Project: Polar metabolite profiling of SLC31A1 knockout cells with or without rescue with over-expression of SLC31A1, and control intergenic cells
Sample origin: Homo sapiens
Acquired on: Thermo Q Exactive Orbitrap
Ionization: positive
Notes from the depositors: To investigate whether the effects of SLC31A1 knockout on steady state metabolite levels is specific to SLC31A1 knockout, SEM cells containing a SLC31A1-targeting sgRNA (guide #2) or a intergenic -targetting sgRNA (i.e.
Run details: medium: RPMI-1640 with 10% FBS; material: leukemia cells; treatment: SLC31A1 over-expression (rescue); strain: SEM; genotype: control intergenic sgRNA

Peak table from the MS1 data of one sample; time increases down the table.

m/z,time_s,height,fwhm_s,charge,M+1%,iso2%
171.160,436,8.0e5,21,-,-,-
164.118,436,7.7e5,24,-,-,-
195.160,436,7.3e5,8,-,-,-
114.111,436,7.2e5,22,-,-,-
209.140,436,6.7e5,22,-,-,-
223.119,436,6.5e5,6,-,-,-
183.161,436,6.2e5,11,-,-,-
354.123,436,5.9e5,18,-,-,-
562.460,436,5.9e5,18,-,-,-
194.129,436,5.7e5,19,-,-,-
268.075,436,5.2e5,11,-,-,-
174.124,436,4.9e5,6,-,-,-
198.160,436,4.6e5,13,-,-,-
786.601,436,4.5e5,14,-,-,-
168.150,436,4.1e5,13,-,-,-
282.054,436,4.1e5,8,-,-,-
225.135,436,4.0e5,5,-,-,-
256.133,436,3.7e5,14,-,-,-
213.135,436,3.5e5,18,-,-,-
229.082,436,3.4e5,13,-,-,-
187.098,436,3.1e5,21,-,-,-
116.066,438,2.2e6,13,-,-,-
116.105,438,1.8e6,6,-,-,-
116.077,438,1.3e6,14,-,-,-
137.035,438,9.9e5,8,-,-,-
116.061,438,7.4e5,14,-,-,-
120.044,438,3.8e5,18,-,-,-
157.061,441,3.4e6,14,-,-,-
75.076,441,2.5e6,14,-,-,-
84.064,441,3.6e5,14,-,-,-
157.170,443,3.7e6,14,1,10,-
99.092,443,3.1e6,16,-,-,-
158.092,443,2.9e6,18,-,-,-
157.097,443,2.9e6,14,1,10,-
144.113,443,2.9e6,16,-,-,-
117.068,443,2.8e6,13,-,-,-
154.134,443,2.8e6,18,-,-,-
241.155,443,2.4e6,14,-,-,-
89.071,443,2.3e6,19,-,-,-
115.123,443,2.1e6,10,-,-,-
